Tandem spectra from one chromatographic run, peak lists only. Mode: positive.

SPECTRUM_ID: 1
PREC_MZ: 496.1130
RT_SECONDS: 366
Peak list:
1) 112.0204|22
2) 116.0273|7
3) 143.0636|100
4) 144.0693|9
5) 145.0568|11
6) 152.0035|11
7) 153.9999|20
8) 187.9790|49
9) 189.9768|46
10) 190.9779|7
11) 191.9729|21
12) 192.9785|7
13) 324.0700|11
14) 352.0616|15
15) 354.0617|19
16) 356.0576|7
17) 494.1211|18
18) 496.1166|14

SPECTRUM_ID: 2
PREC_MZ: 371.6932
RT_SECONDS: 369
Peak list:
1) 100.0352|7
2) 105.0687|10
3) 117.0705|15
4) 119.0866|8
5) 121.0590|7
6) 133.0981|8
7) 140.0533|8
8) 143.0831|12
9) 147.1166|8
10) 148.1129|9
11) 169.1008|8
12) 170.1032|8
13) 171.1151|9
14) 288.1760|8
15) 340.2097|100
16) 341.2114|20
17) 342.2168|15
18) 371.6923|18

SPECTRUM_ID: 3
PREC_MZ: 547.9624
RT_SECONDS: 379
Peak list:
1) 112.0206|40
2) 116.0284|9
3) 143.0631|100
4) 144.0649|12
5) 152.0000|23
6) 187.9790|47
7) 188.9787|9
8) 189.9778|43
9) 190.9801|9
10) 191.9753|20
11) 375.9074|9
12) 379.9206|9
13) 403.9118|14
14) 434.9638|13
15) 485.1100|9
16) 527.0182|10
17) 545.9632|60
18) 547.9637|52

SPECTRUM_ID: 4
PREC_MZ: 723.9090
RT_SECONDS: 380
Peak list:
1) 134.0923|10
2) 250.1750|11
3) 252.1972|14
4) 253.1971|17
5) 316.1637|28
6) 317.1666|10
7) 340.2267|21
8) 362.2083|17
9) 365.2834|17
10) 371.6957|100
11) 372.1981|23
12) 397.1801|12
13) 533.1083|12
14) 536.1066|11
15) 548.0810|11
16) 550.3882|12
17) 686.2243|12
18) 723.9087|38

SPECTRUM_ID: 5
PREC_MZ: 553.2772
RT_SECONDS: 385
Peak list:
1) 143.0623|13
2) 189.9768|4
3) 191.9740|8
4) 409.9005|4
5) 421.2389|13
6) 422.2375|5
7) 451.2149|5
8) 465.2265|10
9) 466.2393|5
10) 476.2603|6
11) 479.2363|4
12) 480.2485|5
13) 494.2664|8
14) 495.2584|4
15) 509.2917|6
16) 524.2365|5
17) 538.2723|3
18) 553.2806|100

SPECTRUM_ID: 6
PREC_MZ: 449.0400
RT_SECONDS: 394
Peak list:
1) 117.8587|6
2) 134.0949|51
3) 173.0271|11
4) 179.0015|9
5) 182.9953|6
6) 188.0529|100
7) 189.0557|16
8) 190.0483|16
9) 191.0538|7
10) 207.0187|6
11) 208.9863|6
12) 210.9922|10
13) 219.0951|35
14) 220.0984|7
15) 316.0148|6
16) 326.8792|6
17) 447.0399|22
18) 449.0438|37

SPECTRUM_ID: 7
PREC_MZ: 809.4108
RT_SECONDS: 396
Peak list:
1) 227.0693|7
2) 309.1275|7
3) 310.1301|7
4) 311.1257|8
5) 321.1291|18
6) 322.1361|8
7) 355.1159|80
8) 356.1130|17
9) 357.1126|25
10) 361.2374|7
11) 362.2344|8
12) 383.7298|6
13) 436.1732|100
14) 437.1766|17
15) 438.1700|39
16) 439.1696|18
17) 461.0913|7
18) 503.8796|6

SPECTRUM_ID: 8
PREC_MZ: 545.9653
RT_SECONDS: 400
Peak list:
1) 112.0213|63
2) 113.0212|5
3) 114.0193|5
4) 116.0257|11
5) 143.0632|100
6) 144.0655|9
7) 145.0579|6
8) 152.0019|20
9) 153.9996|9
10) 170.9561|6
11) 187.9794|78
12) 188.9839|7
13) 189.9761|65
14) 191.9741|20
15) 375.9158|5
16) 403.9127|6
17) 543.9713|30
18) 545.9671|48

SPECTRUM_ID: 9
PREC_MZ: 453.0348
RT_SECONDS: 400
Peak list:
1) 92.1068|6
2) 134.0955|33
3) 135.0999|10
4) 162.0440|7
5) 173.0313|8
6) 187.0404|6
7) 188.0524|100
8) 189.0534|40
9) 190.0504|23
10) 191.0457|7
11) 219.0948|33
12) 220.0979|15
13) 221.0904|11
14) 430.2276|6
15) 450.0481|10
16) 450.3006|7
17) 451.0446|15
18) 453.0303|6

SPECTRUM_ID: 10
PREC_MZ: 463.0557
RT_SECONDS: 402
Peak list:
1) 134.0970|24
2) 135.0992|19
3) 143.0253|15
4) 144.0285|7
5) 179.0052|27
6) 180.9981|18
7) 206.9971|18
8) 208.9940|13
9) 209.9971|8
10) 219.0950|100
11) 220.0995|16
12) 222.2577|9
13) 242.9729|42
14) 244.9704|10
15) 245.9783|14
16) 246.9689|18
17) 339.2337|6
18) 463.0591|13

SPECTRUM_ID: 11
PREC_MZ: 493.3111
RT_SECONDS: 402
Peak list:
1) 155.0663|5
2) 171.0677|7
3) 188.0554|8
4) 196.0894|7
5) 257.1061|6
6) 437.1816|7
7) 493.3095|100

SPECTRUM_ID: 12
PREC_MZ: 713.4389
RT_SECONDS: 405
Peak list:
1) 601.6844|4
2) 713.4402|100

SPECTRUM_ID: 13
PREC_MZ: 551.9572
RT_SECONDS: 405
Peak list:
1) 112.0194|45
2) 113.0265|16
3) 143.0636|76
4) 144.0680|13
5) 145.0599|12
6) 151.9989|11
7) 153.9984|25
8) 155.9951|17
9) 172.9531|21
10) 188.9829|12
11) 189.9769|49
12) 190.9740|11
13) 191.9704|31
14) 193.9692|15
15) 291.7948|10
16) 407.9051|17
17) 548.9636|24
18) 549.9651|100

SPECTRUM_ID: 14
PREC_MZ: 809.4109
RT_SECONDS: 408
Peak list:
1) 255.0783|13
2) 309.1251|8
3) 310.1184|10
4) 311.1478|8
5) 321.1258|15
6) 322.1313|7
7) 323.0908|7
8) 323.1279|10
9) 325.0864|8
10) 355.1129|54
11) 356.1219|15
12) 357.1146|30
13) 358.1133|7
14) 436.1735|100
15) 437.1759|47
16) 438.1685|53
17) 439.1709|24
18) 440.1675|12

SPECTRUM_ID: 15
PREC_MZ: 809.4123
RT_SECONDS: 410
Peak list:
1) 182.9444|7
2) 255.0780|13
3) 283.1127|7
4) 289.1042|11
5) 309.1283|18
6) 311.1167|12
7) 321.1259|21
8) 323.1242|10
9) 325.3137|8
10) 355.1166|38
11) 356.1228|17
12) 357.1169|50
13) 358.1162|9
14) 373.3924|6
15) 436.1715|100
16) 437.1752|42
17) 438.1695|87
18) 439.1741|19

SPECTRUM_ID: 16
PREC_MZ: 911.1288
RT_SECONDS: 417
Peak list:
1) 173.0348|9
2) 356.1541|20
3) 391.1189|12
4) 413.1006|34
5) 414.1116|8
6) 415.1026|12
7) 447.0656|34
8) 448.0550|9
9) 449.0779|100
10) 450.0839|34
11) 451.0786|62
12) 452.0810|13
13) 453.0704|15
14) 483.0462|30
15) 484.0566|14
16) 485.0351|36
17) 486.0384|17
18) 487.0394|13

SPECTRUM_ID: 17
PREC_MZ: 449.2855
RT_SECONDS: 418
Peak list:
1) 111.0375|4
2) 134.0943|4
3) 143.0276|3
4) 156.0755|2
5) 179.0038|4
6) 181.0003|4
7) 188.0517|6
8) 203.0636|4
9) 205.0762|5
10) 208.9877|2
11) 214.9362|3
12) 215.0879|3
13) 244.9750|4
14) 263.0317|2
15) 337.1656|6
16) 355.1571|2
17) 413.1116|4
18) 449.2869|100

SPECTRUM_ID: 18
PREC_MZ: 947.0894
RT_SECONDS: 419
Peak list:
1) 219.0938|7
2) 389.1096|8
3) 415.0861|6
4) 447.0668|94
5) 448.0673|25
6) 449.0641|49
7) 450.0677|11
8) 451.0567|15
9) 453.0558|5
10) 483.0437|85
11) 483.1162|9
12) 484.0467|22
13) 485.0414|100
14) 486.0452|25
15) 487.0391|25
16) 488.0411|10
17) 489.0342|10
18) 638.5825|7

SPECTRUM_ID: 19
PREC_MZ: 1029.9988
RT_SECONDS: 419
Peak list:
1) 447.0683|59
2) 448.0657|10
3) 449.0671|52
4) 451.0685|10
5) 483.0450|57
6) 485.0376|100
7) 486.0408|12
8) 487.0412|12
9) 493.9971|14
10) 529.9788|24
11) 531.9765|17
12) 533.9659|11
13) 565.9515|31
14) 566.9589|15
15) 567.9520|67
16) 568.9524|11
17) 569.9442|60
18) 571.9409|16

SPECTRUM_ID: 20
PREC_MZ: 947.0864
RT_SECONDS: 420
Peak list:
1) 140.1089|4
2) 202.0777|5
3) 417.0499|6
4) 447.0661|100
5) 448.0757|20
6) 449.0644|67
7) 450.0646|17
8) 451.0569|11
9) 452.0620|8
10) 483.0439|68
11) 484.0435|36
12) 485.0410|88
13) 486.0448|29
14) 487.0374|37
15) 488.0447|8
16) 491.1872|4
17) 532.9980|5
18) 943.9976|6

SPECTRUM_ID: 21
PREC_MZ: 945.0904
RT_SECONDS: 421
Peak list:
1) 188.0503|9
2) 206.9945|5
3) 240.0402|5
4) 390.1115|5
5) 447.0673|100
6) 448.0724|17
7) 449.0642|38
8) 450.0685|15
9) 451.0631|16
10) 452.0647|7
11) 483.0445|98
12) 484.0454|26
13) 485.0406|86
14) 486.0429|21
15) 486.0948|8
16) 487.0369|31
17) 488.0427|12
18) 489.0354|7

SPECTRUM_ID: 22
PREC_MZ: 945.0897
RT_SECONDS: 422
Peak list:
1) 206.9999|4
2) 238.0528|3
3) 389.1076|10
4) 425.0834|4
5) 443.2793|3
6) 447.0680|100
7) 448.0710|13
8) 449.0634|77
9) 450.0654|16
10) 451.0616|17
11) 483.0446|75
12) 484.0453|33
13) 485.0407|100
14) 486.0422|16
15) 487.0360|34
16) 488.0409|10

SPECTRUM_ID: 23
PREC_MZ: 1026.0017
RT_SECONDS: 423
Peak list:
1) 447.0680|88
2) 448.0708|27
3) 449.0634|48
4) 483.0444|100
5) 484.0485|25
6) 485.0422|80
7) 486.0459|18
8) 487.0412|32
9) 493.9994|22
10) 495.9953|35
11) 529.9707|30
12) 532.9890|16
13) 565.9492|48
14) 566.9543|18
15) 567.9506|93
16) 568.9528|20
17) 569.9481|56
18) 570.9551|18

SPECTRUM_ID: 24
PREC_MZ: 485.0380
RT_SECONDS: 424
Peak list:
1) 134.0938|7
2) 179.0014|9
3) 188.0514|27
4) 202.0553|11
5) 206.9920|12
6) 208.9908|11
7) 389.1054|10
8) 419.1689|10
9) 425.0877|15
10) 433.0089|7
11) 447.0638|100
12) 448.0713|20
13) 448.4611|7
14) 449.0643|49
15) 450.0681|13
16) 451.0638|8
17) 483.0455|35
18) 485.0388|44

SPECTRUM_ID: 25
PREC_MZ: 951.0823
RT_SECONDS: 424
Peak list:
1) 208.9949|10
2) 447.0629|43
3) 448.0725|19
4) 449.0636|92
5) 450.0681|45
6) 451.0638|23
7) 452.0691|8
8) 483.0470|23
9) 484.0429|11
10) 485.0389|100
11) 486.0448|43
12) 487.0387|69
13) 488.0404|27
14) 489.0370|24
15) 490.0481|7
16) 491.0319|8
17) 495.0398|6
18) 497.0367|7

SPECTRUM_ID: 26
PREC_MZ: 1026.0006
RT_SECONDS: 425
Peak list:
1) 447.0670|97
2) 448.0725|23
3) 449.0634|43
4) 450.0695|11
5) 483.0431|100
6) 484.0509|21
7) 485.0393|45
8) 486.0398|15
9) 487.0383|18
10) 494.0018|12
11) 495.9951|18
12) 497.9907|8
13) 529.9734|11
14) 531.9694|22
15) 565.9536|37
16) 566.9561|9
17) 567.9487|58
18) 569.9498|41

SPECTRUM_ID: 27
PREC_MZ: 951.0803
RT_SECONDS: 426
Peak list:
1) 219.0968|5
2) 353.1275|7
3) 391.1127|6
4) 447.0644|30
5) 448.0696|23
6) 449.0642|71
7) 450.0670|46
8) 451.0622|26
9) 452.0609|10
10) 483.0406|36
11) 484.0466|30
12) 485.0405|100
13) 486.0410|25
14) 487.0388|71
15) 488.0392|14
16) 489.0323|18
17) 490.0451|8
18) 807.4130|5

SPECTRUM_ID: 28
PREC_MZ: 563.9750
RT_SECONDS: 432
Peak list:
1) 112.0186|50
2) 152.0086|29
3) 421.2388|100
4) 465.2278|37
5) 475.3256|31
6) 479.2424|62
7) 480.2599|35
8) 489.0042|47
9) 493.9951|54
10) 494.2692|43
11) 495.2677|42
12) 495.9996|47
13) 526.0186|38
14) 529.9775|38
15) 530.0425|39
16) 531.9666|31
17) 561.9814|33
18) 563.9748|45

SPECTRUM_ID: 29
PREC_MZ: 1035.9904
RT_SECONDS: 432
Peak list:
1) 447.0657|26
2) 448.0679|18
3) 449.0625|57
4) 451.0568|30
5) 483.0408|18
6) 484.0497|17
7) 485.0374|100
8) 486.0382|39
9) 487.0326|59
10) 488.0355|20
11) 489.0288|17
12) 531.9730|24
13) 533.9667|33
14) 567.9479|19
15) 569.9453|50
16) 571.9386|56
17) 572.9449|18
18) 573.9432|39

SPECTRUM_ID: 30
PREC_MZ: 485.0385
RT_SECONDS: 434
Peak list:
1) 134.0938|9
2) 173.0232|10
3) 180.9984|7
4) 188.0519|16
5) 202.0691|7
6) 206.9995|6
7) 209.0032|10
8) 303.1375|7
9) 389.1111|9
10) 425.0840|8
11) 447.0667|100
12) 448.0667|17
13) 449.0648|75
14) 450.0669|25
15) 451.0695|27
16) 464.0119|6
17) 483.0445|62
18) 485.0398|53

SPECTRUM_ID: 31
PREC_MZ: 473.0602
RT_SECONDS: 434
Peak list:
1) 134.0963|12
2) 151.0200|7
3) 155.0279|7
4) 155.0698|8
5) 173.0279|14
6) 183.0192|10
7) 188.0527|100
8) 188.1152|7
9) 189.0582|16
10) 190.0445|8
11) 219.0924|5
12) 286.0191|11
13) 385.2315|4
14) 473.0598|31

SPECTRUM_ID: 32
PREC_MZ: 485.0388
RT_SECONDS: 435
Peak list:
1) 134.0964|11
2) 136.0520|9
3) 143.0262|7
4) 171.0230|8
5) 179.0015|18
6) 180.9972|17
7) 188.0516|20
8) 190.0479|9
9) 207.0045|8
10) 268.1333|9
11) 447.0678|100
12) 448.0667|27
13) 449.0645|74
14) 450.0633|22
15) 451.0651|21
16) 452.0598|9
17) 483.0441|40
18) 485.0423|48

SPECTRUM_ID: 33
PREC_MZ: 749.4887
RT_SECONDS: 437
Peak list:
1) 383.2250|4
2) 383.7304|5
3) 447.0670|5
4) 449.0691|4
5) 450.0724|3
6) 458.3369|3
7) 483.0391|6
8) 485.0254|4
9) 498.3003|5
10) 749.4905|100

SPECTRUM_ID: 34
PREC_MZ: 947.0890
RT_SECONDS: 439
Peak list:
1) 389.1064|4
2) 391.1056|3
3) 447.0675|98
4) 448.0699|33
5) 449.0652|100
6) 450.0667|21
7) 451.0630|17
8) 452.0653|4
9) 483.0433|55
10) 484.0464|15
11) 485.0409|91
12) 486.0429|20
13) 487.0379|27
14) 488.0406|8
15) 489.0367|5

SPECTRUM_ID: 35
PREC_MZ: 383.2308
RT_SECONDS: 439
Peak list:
1) 134.0956|4
2) 168.1005|13
3) 179.0908|6
4) 224.0998|6
5) 245.1355|6
6) 252.1507|6
7) 289.6819|6
8) 293.1517|7
9) 303.1843|5
10) 309.6953|5
11) 339.1869|4
12) 340.7263|5
13) 342.1958|6
14) 348.0965|6
15) 381.2117|9
16) 381.2919|5
17) 383.2316|100

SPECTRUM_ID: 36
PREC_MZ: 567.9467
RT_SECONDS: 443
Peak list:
1) 112.0212|20
2) 203.0119|10
3) 407.2223|11
4) 421.2397|37
5) 422.2462|14
6) 479.2393|18
7) 480.2479|15
8) 485.0275|10
9) 493.9994|20
10) 494.2693|16
11) 495.0114|12
12) 495.9928|22
13) 496.9964|13
14) 529.9691|13
15) 531.9771|17
16) 538.2633|10
17) 565.9492|58
18) 567.9496|100

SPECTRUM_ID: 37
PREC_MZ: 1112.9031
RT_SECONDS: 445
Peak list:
1) 493.9999|10
2) 496.0003|31
3) 497.9926|12
4) 529.9786|21
5) 530.9736|10
6) 531.9761|32
7) 532.0278|8
8) 532.9729|16
9) 533.9731|16
10) 535.9673|9
11) 565.9561|43
12) 566.9544|10
13) 567.9512|100
14) 568.9536|27
15) 569.9496|72
16) 570.9487|18
17) 571.9451|33
18) 572.9613|9

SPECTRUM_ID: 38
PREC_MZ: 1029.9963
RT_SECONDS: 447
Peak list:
1) 447.0676|78
2) 448.0704|16
3) 449.0643|68
4) 450.0655|16
5) 483.0435|89
6) 484.0476|27
7) 485.0414|100
8) 486.0451|31
9) 487.0374|27
10) 494.0029|15
11) 495.9976|17
12) 531.9736|21
13) 533.9707|15
14) 565.9528|30
15) 567.9509|75
16) 568.9564|18
17) 569.9476|61
18) 571.9441|28

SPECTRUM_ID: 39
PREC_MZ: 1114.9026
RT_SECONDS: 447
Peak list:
1) 493.9993|10
2) 495.9955|17
3) 497.9925|9
4) 529.9756|10
5) 531.9739|31
6) 532.9757|7
7) 533.9712|18
8) 534.9755|6
9) 535.9683|8
10) 565.9532|38
11) 566.9543|11
12) 567.9517|100
13) 568.9553|21
14) 569.9478|83
15) 570.9502|18
16) 571.9446|42
17) 572.9512|7
18) 573.9402|8

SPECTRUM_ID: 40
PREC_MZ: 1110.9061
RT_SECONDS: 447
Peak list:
1) 436.0371|6
2) 494.0024|16
3) 495.0038|5
4) 495.9953|16
5) 496.9987|4
6) 497.9936|6
7) 529.9755|18
8) 530.9797|6
9) 531.9733|33
10) 532.9742|7
11) 533.9731|11
12) 565.9535|59
13) 566.9572|20
14) 567.9514|100
15) 568.9528|21
16) 569.9470|61
17) 570.9503|10
18) 571.9440|21

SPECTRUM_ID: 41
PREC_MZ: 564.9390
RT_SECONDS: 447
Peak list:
1) 112.0209|52
2) 143.0674|18
3) 175.0587|22
4) 250.0932|19
5) 286.0796|24
6) 308.0549|18
7) 359.0390|17
8) 436.0294|35
9) 438.0269|17
10) 441.9471|18
11) 459.9763|19
12) 494.0023|100
13) 495.0028|39
14) 495.9961|82
15) 529.9761|55
16) 531.9679|35
17) 532.9738|18
18) 547.9473|18

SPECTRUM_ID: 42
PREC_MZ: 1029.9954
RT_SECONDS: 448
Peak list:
1) 447.0670|90
2) 448.0688|22
3) 449.0647|67
4) 483.0431|79
5) 484.0488|28
6) 485.0398|100
7) 486.0448|24
8) 487.0352|37
9) 495.9967|17
10) 529.9757|14
11) 531.9733|25
12) 533.9689|18
13) 565.9528|38
14) 567.9501|84
15) 568.9520|14
16) 569.9459|62
17) 570.9467|17
18) 571.9442|22

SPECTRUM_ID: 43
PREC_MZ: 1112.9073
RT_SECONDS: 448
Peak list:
1) 493.9973|13
2) 495.9987|13
3) 497.0012|6
4) 497.9922|8
5) 529.9759|17
6) 530.9742|8
7) 531.9738|36
8) 532.9735|7
9) 533.9696|17
10) 535.9688|5
11) 565.9530|56
12) 566.9537|12
13) 567.9503|100
14) 568.9501|17
15) 569.9473|94
16) 570.9512|16
17) 571.9447|27
18) 572.9461|6

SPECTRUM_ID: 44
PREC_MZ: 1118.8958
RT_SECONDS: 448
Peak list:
1) 495.9986|15
2) 497.9962|16
3) 498.9912|10
4) 529.9792|11
5) 531.9756|27
6) 532.9794|11
7) 533.9676|40
8) 535.9648|18
9) 565.9452|11
10) 567.9496|77
11) 568.9521|34
12) 569.9462|100
13) 570.9490|42
14) 571.9431|64
15) 572.9470|27
16) 573.9423|33
17) 574.9499|10
18) 575.9366|10

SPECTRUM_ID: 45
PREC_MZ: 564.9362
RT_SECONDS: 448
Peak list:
1) 112.0213|35
2) 116.0434|16
3) 289.0448|16
4) 361.0178|17
5) 438.0389|16
6) 476.0103|15
7) 491.0378|15
8) 493.9954|73
9) 494.2782|17
10) 496.0007|100
11) 498.0014|15
12) 527.9755|16
13) 529.9767|32
14) 531.9828|31
15) 532.9742|26
16) 547.9489|16
17) 549.4372|17
18) 549.9437|19

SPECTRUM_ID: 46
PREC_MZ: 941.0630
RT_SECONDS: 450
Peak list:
1) 389.1093|5
2) 447.0666|92
3) 448.0708|17
4) 449.0634|33
5) 450.0681|8
6) 451.0634|3
7) 483.0441|100
8) 484.0471|29
9) 485.0405|57
10) 486.0387|7
11) 487.0385|10

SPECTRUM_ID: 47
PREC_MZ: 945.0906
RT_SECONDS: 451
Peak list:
1) 389.1086|7
2) 425.0905|3
3) 447.0669|97
4) 448.0692|22
5) 449.0644|58
6) 450.0666|12
7) 451.0631|11
8) 483.0428|88
9) 484.0449|24
10) 485.0400|100
11) 486.0436|21
12) 487.0374|30
13) 488.0398|5
14) 489.0384|4

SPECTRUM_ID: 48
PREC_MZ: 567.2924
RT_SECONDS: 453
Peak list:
1) 353.1360|5
2) 401.0390|8
3) 407.2259|8
4) 409.0482|7
5) 421.2327|24
6) 422.2425|7
7) 462.2393|4
8) 465.2165|7
9) 479.2294|5
10) 479.2572|10
11) 489.0117|5
12) 491.0036|8
13) 494.2664|17
14) 495.2697|4
15) 495.9977|4
16) 504.2141|6
17) 531.6540|6
18) 567.2947|100

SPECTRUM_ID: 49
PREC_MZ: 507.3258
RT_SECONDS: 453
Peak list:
1) 134.0978|6
2) 141.0027|7
3) 146.0355|5
4) 178.9968|5
5) 200.1064|6
6) 201.1346|7
7) 203.1552|7
8) 206.9956|9
9) 219.0947|7
10) 220.1005|9
11) 230.1193|5
12) 259.1242|12
13) 288.9190|5
14) 360.2644|7
15) 379.0183|7
16) 421.2150|5
17) 505.0853|7
18) 507.3269|100

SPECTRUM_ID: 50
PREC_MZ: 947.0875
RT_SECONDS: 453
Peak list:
1) 389.1053|4
2) 447.0675|100
3) 448.0703|30
4) 449.0655|92
5) 450.0667|20
6) 451.0613|16
7) 452.0620|5
8) 483.0435|63
9) 484.0472|19
10) 485.0416|90
11) 486.0438|18
12) 487.0383|30
13) 488.0387|7
14) 489.0352|5

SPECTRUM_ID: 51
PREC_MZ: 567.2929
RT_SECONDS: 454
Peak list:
1) 50.0621|6
2) 143.0339|7
3) 188.0608|6
4) 419.2027|6
5) 421.2314|17
6) 465.2325|6
7) 477.2679|5
8) 479.2341|8
9) 480.2352|10
10) 489.0077|5
11) 494.2741|5
12) 495.2668|8
13) 507.2707|5
14) 523.2926|4
15) 538.2628|7
16) 539.2653|4
17) 546.1555|6
18) 567.2922|100

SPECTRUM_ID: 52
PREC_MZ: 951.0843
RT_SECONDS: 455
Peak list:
1) 447.0668|39
2) 448.0688|14
3) 449.0638|56
4) 450.0675|23
5) 451.0587|21
6) 452.0648|7
7) 453.0679|3
8) 483.0438|27
9) 484.0459|15
10) 485.0418|100
11) 486.0414|50
12) 487.0376|67
13) 488.0385|14
14) 489.0368|11

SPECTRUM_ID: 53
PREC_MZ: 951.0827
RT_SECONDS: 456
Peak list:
1) 219.0968|6
2) 389.1116|3
3) 391.1019|3
4) 447.0679|36
5) 448.0695|22
6) 449.0641|85
7) 450.0669|21
8) 451.0607|31
9) 452.0655|9
10) 453.0625|4
11) 483.0453|35
12) 484.0457|12
13) 485.0427|100
14) 486.0433|34
15) 487.0383|96
16) 488.0418|17
17) 489.0332|17
18) 490.0377|4

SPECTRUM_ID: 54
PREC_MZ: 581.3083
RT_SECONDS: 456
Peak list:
1) 118.1211|13
2) 188.0520|16
3) 202.0609|7
4) 207.0023|8
5) 238.0969|8
6) 351.6870|9
7) 421.2404|15
8) 447.0688|23
9) 449.0570|9
10) 459.3140|9
11) 483.0447|37
12) 484.0533|9
13) 485.0378|41
14) 494.2679|21
15) 495.3370|7
16) 507.2809|8
17) 553.2757|13
18) 581.3102|100

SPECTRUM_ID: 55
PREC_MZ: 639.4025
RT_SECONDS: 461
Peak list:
1) 139.0704|3
2) 173.0697|3
3) 199.1015|3
4) 311.1684|5
5) 354.1411|3
6) 360.0380|4
7) 477.2491|3
8) 483.0453|3
9) 510.1855|2
10) 548.3468|3
11) 554.1757|4
12) 555.1854|5
13) 637.2686|2
14) 639.4080|100

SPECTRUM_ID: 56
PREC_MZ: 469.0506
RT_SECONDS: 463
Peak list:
1) 134.0952|89
2) 135.0997|29
3) 145.0211|32
4) 146.0271|31
5) 180.9982|37
6) 182.9975|47
7) 188.0517|33
8) 189.0575|23
9) 208.9940|25
10) 210.9927|42
11) 219.0941|100
12) 220.0979|40
13) 221.0939|38
14) 222.0974|21
15) 246.9680|51
16) 247.9730|27
17) 248.9633|61
18) 467.0507|24

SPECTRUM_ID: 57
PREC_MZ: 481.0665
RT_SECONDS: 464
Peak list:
1) 134.0643|7
2) 134.0961|30
3) 144.0363|7
4) 179.0004|26
5) 181.0008|9
6) 188.0531|33
7) 202.0648|7
8) 206.9980|9
9) 237.1055|7
10) 238.1059|10
11) 242.9770|14
12) 244.9728|11
13) 445.0616|8
14) 447.0677|100
15) 448.0713|18
16) 449.0621|60
17) 479.0711|9
18) 481.0700|18

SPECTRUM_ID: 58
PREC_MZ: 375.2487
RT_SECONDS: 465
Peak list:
1) 91.0544|9
2) 103.0524|7
3) 105.0690|12
4) 119.0860|8
5) 143.0838|8
6) 144.0919|8
7) 153.0528|6
8) 193.1047|5
9) 207.1283|7
10) 241.0231|8
11) 249.1017|6
12) 305.7195|10
13) 307.1581|5
14) 342.2323|6
15) 372.6995|6
16) 373.2069|13
17) 375.2495|100

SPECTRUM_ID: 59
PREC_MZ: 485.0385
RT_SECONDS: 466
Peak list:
1) 121.0692|7
2) 134.0951|11
3) 143.0249|12
4) 173.0283|7
5) 179.0012|26
6) 180.9979|19
7) 188.0534|52
8) 190.0468|11
9) 202.0637|10
10) 206.9952|9
11) 208.9950|11
12) 447.0667|100
13) 448.0685|18
14) 449.0625|73
15) 450.0699|22
16) 451.0618|16
17) 483.0427|75
18) 485.0391|67

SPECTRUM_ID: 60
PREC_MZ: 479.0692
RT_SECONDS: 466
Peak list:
1) 134.0963|50
2) 143.0237|14
3) 145.0235|13
4) 179.0014|36
5) 180.9975|27
6) 188.0528|66
7) 206.9953|31
8) 208.9943|18
9) 237.1064|28
10) 242.9732|41
11) 244.9727|33
12) 258.9873|27
13) 260.9812|16
14) 378.0581|11
15) 445.0415|12
16) 447.0662|100
17) 477.3402|14
18) 479.0750|30

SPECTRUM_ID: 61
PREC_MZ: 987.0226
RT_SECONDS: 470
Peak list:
1) 134.0964|16
2) 188.0557|15
3) 202.0647|13
4) 309.0204|12
5) 389.1088|17
6) 391.1031|15
7) 401.0338|15
8) 415.0546|32
9) 417.0527|14
10) 426.0827|13
11) 463.0600|18
12) 487.0065|68
13) 488.0065|25
14) 489.0039|100
15) 490.0060|21
16) 491.0016|49
17) 492.0062|21
18) 985.0352|16

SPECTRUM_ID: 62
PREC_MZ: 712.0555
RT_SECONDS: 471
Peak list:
1) 134.0944|14
2) 188.0513|16
3) 219.0927|11
4) 389.1018|17
5) 425.0922|10
6) 427.0882|8
7) 444.0607|69
8) 445.0577|100
9) 446.0566|54
10) 447.0555|22
11) 448.0712|9
12) 463.0559|10
13) 464.0429|9
14) 499.0033|25
15) 501.0049|15
16) 503.0038|11
17) 696.0747|8
18) 712.0652|9

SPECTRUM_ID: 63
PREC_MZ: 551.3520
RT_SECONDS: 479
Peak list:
1) 142.0564|5
2) 186.0872|4
3) 256.0093|6
4) 257.9764|6
5) 476.2162|7
6) 510.9987|7
7) 549.5142|6
8) 549.8493|6
9) 551.3546|100

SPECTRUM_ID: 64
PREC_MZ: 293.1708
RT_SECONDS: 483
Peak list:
1) 101.0864|4
2) 143.0826|4
3) 181.0471|9
4) 207.1091|4
5) 225.1164|5
6) 291.2280|4
7) 293.1722|100

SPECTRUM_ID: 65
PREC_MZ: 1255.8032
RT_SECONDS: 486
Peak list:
1) 548.3599|4
2) 639.4031|100
3) 640.4039|47
4) 641.4036|11
5) 642.4141|6
6) 662.6892|3
7) 1255.8092|10

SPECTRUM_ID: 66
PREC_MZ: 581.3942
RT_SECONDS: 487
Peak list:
1) 135.0819|30
2) 147.0787|38
3) 195.1189|31
4) 329.2206|35
5) 412.2686|31
6) 421.2434|100
7) 422.2376|32
8) 459.3225|36
9) 460.3319|37
10) 465.2316|36
11) 479.2421|30
12) 480.2718|39
13) 493.2450|53
14) 494.2629|100
15) 508.2706|31
16) 553.2825|73
17) 554.2828|51
18) 581.3893|69

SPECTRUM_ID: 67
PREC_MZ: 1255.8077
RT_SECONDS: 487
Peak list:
1) 485.3110|5
2) 639.4003|100
3) 640.4029|42
4) 641.4068|11
5) 642.4196|4
6) 1255.8140|12

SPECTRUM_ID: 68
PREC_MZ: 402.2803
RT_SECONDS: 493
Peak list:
1) 91.0531|4
2) 105.0661|4
3) 119.0850|3
4) 121.1000|4
5) 133.0967|4
6) 145.1013|3
7) 147.1158|9
8) 152.0505|11
9) 153.0522|4
10) 159.1132|6
11) 180.0865|3
12) 220.1100|3
13) 341.2419|3
14) 370.2531|7
15) 371.2545|3
16) 402.2820|100

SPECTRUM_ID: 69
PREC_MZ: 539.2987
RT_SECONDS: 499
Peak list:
1) 421.2378|18
2) 422.2407|4
3) 434.2479|15
4) 435.2527|22
5) 436.2584|11
6) 448.2645|4
7) 451.2494|8
8) 452.2558|3
9) 463.2828|4
10) 464.2940|4
11) 479.2444|3
12) 494.2675|9
13) 495.2727|3
14) 507.2736|33
15) 508.2752|13
16) 509.2761|4
17) 510.2671|3
18) 539.3018|100

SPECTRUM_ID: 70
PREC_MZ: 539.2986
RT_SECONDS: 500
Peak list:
1) 394.2163|2
2) 421.2402|14
3) 422.2414|6
4) 434.2462|10
5) 435.2530|26
6) 436.2578|10
7) 437.2570|4
8) 451.2498|7
9) 463.2854|5
10) 477.2252|2
11) 479.2451|3
12) 494.2671|6
13) 495.2666|3
14) 507.2741|37
15) 508.2773|11
16) 509.2780|4
17) 510.2574|3
18) 539.3018|100

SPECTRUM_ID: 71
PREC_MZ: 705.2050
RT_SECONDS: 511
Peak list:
1) 116.0516|18
2) 140.1418|6
3) 172.1158|31
4) 173.1198|8
5) 174.1130|4
6) 240.9643|3
7) 287.0258|3
8) 327.9992|3
9) 356.0284|3
10) 383.0707|100
11) 384.0727|23
12) 385.0690|67
13) 386.0706|18
14) 387.0627|8

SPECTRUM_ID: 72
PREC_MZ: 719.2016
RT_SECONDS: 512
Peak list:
1) 116.0496|18
2) 140.1454|11
3) 172.1153|37
4) 173.1194|8
5) 236.0333|6
6) 291.1672|7
7) 298.0247|8
8) 326.0102|7
9) 327.9897|6
10) 339.1184|5
11) 354.0444|9
12) 359.1188|7
13) 383.0696|100
14) 384.0768|32
15) 385.0662|70
16) 386.0728|13
17) 428.0777|8

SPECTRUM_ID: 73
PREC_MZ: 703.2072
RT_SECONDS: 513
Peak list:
1) 116.0532|26
2) 140.1426|5
3) 172.1158|30
4) 230.9659|4
5) 285.0264|5
6) 383.0696|100
7) 384.0735|18
8) 385.0683|63
9) 385.1167|3
10) 386.0703|11
11) 387.0614|4

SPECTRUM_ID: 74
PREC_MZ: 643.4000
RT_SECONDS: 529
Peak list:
1) 341.1774|100
2) 342.1798|23
3) 343.1808|9
4) 343.2139|5
5) 345.1768|6
6) 361.2006|7
7) 372.3152|8
8) 541.2449|5
9) 567.2180|9
10) 641.2629|12
11) 641.3323|8

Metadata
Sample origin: Cyanobacteria
Instrument: maXis
Preparation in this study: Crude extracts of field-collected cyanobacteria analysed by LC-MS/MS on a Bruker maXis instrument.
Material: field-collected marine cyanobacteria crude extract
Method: maXis LC-MS/MS
Project: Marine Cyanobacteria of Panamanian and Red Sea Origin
